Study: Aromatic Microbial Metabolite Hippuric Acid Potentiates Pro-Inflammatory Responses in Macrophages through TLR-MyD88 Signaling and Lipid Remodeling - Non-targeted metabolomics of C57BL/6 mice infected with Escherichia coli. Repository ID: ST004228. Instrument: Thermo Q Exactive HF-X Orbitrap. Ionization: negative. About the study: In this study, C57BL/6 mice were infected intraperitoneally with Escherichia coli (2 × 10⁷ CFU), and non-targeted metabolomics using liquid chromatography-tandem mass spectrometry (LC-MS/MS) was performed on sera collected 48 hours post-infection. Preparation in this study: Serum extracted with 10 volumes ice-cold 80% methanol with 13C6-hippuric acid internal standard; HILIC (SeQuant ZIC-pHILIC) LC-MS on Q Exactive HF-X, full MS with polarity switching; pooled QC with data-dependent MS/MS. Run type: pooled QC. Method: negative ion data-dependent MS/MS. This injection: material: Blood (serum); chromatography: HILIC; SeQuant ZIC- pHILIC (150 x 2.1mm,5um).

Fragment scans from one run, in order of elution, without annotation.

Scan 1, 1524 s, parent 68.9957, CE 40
54.5005,5.59;60.1946,4.97;64.7856,5.71;68.9957,100.00

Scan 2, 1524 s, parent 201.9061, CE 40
53.6788,3.01;56.8608,2.89;67.8414,2.74;83.4234,2.65;
99.8805,3.02;99.9258,7.04;116.9285,100.00;127.2868,3.41;
173.3693,3.51

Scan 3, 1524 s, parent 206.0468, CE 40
55.0130,3.88;56.9740,4.16;78.9593,4.00;78.9660,4.17;
79.9575,23.73;103.1113,3.67;166.0543,100.00

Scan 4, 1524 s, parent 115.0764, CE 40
57.6586,8.51;64.8635,9.30;84.2932,8.84;93.4199,10.89;
99.9257,100.00

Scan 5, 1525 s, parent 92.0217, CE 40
59.9672,6.21;60.9667,10.08;74.9906,19.23;75.9902,100.00;
75.9943,13.21;92.0211,11.57

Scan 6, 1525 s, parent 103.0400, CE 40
66.6194,100.00

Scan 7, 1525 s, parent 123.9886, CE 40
51.0845,84.79;51.5387,82.75;58.0630,95.54;61.0289,94.14;
69.1551,91.47;95.4483,100.00;99.6422,88.48

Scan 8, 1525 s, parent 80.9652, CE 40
53.9089,3.75;78.9588,7.60;80.9652,100.00

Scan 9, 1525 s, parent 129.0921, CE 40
66.5085,8.40;75.8685,9.02;111.6475,8.26;124.5467,10.08;
129.0921,100.00

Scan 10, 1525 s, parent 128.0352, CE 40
50.5225,35.94;124.5759,38.65;128.0352,100.00

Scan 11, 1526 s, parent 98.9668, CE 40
57.0346,100.00;91.9095,74.01

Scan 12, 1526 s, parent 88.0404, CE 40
59.6430,99.69;66.3471,100.00;69.8544,86.48

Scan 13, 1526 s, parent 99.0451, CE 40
50.0388,43.99;55.7661,46.07;57.0344,100.00;76.5472,46.26;
87.8428,45.14;88.7171,42.14

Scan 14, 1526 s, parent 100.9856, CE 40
51.7658,76.99;56.9956,90.97;60.9928,100.00;86.2094,92.49

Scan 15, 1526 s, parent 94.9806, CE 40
58.1750,2.56;77.9695,100.00

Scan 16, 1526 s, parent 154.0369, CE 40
61.9882,12.04;62.9124,4.26;66.0097,6.04;85.0042,58.76;
88.0002,4.33;102.0308,8.33;110.0606,5.91;127.0262,100.00;
127.0766,4.71;154.0371,18.24

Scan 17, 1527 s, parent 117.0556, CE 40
99.9257,100.00;109.0665,2.47

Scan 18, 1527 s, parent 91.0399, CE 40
59.9671,7.87;74.9907,100.00

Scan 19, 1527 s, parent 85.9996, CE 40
70.5336,5.35;77.5256,4.97;77.9831,4.62;78.7217,4.85;
80.5444,5.45;85.9995,100.00

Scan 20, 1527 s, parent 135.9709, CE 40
109.9420,58.11;135.9710,100.00

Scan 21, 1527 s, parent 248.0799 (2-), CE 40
50.9741,4.97;55.7687,4.47;57.7432,4.66;61.0564,5.29;
61.9880,21.86;81.4821,5.26;134.0758,4.84;139.1580,4.94;
168.9223,6.00;176.9938,8.25;184.0018,85.89;184.5035,17.48;
218.6162,5.31;248.0800,100.00;268.3986,5.07

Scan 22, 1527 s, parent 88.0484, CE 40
61.8832,32.47;70.2351,27.15;88.0486,100.00

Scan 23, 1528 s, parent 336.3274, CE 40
70.9162,8.56;274.8813,20.81;318.8868,13.42;336.3279,100.00

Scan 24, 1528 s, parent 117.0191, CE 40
99.9258,100.00;102.8969,2.34

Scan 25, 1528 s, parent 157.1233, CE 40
56.4942,100.00

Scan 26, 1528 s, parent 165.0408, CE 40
74.9907,9.56;91.0219,2.50;93.0016,2.66;93.0345,2.18;
121.0294,15.56;136.0529,2.56;147.8926,2.76;149.0095,100.00;
150.0319,2.71;165.0406,16.80

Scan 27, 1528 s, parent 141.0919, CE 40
55.6348,86.81;141.0918,100.00

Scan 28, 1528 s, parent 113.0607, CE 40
54.2214,3.30;68.9958,100.00;74.7210,3.63

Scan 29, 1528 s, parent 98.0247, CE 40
53.3254,8.40;98.0247,100.00

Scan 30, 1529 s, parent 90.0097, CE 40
63.5894,1.21;66.6970,1.17;69.0786,1.20;90.0097,100.00
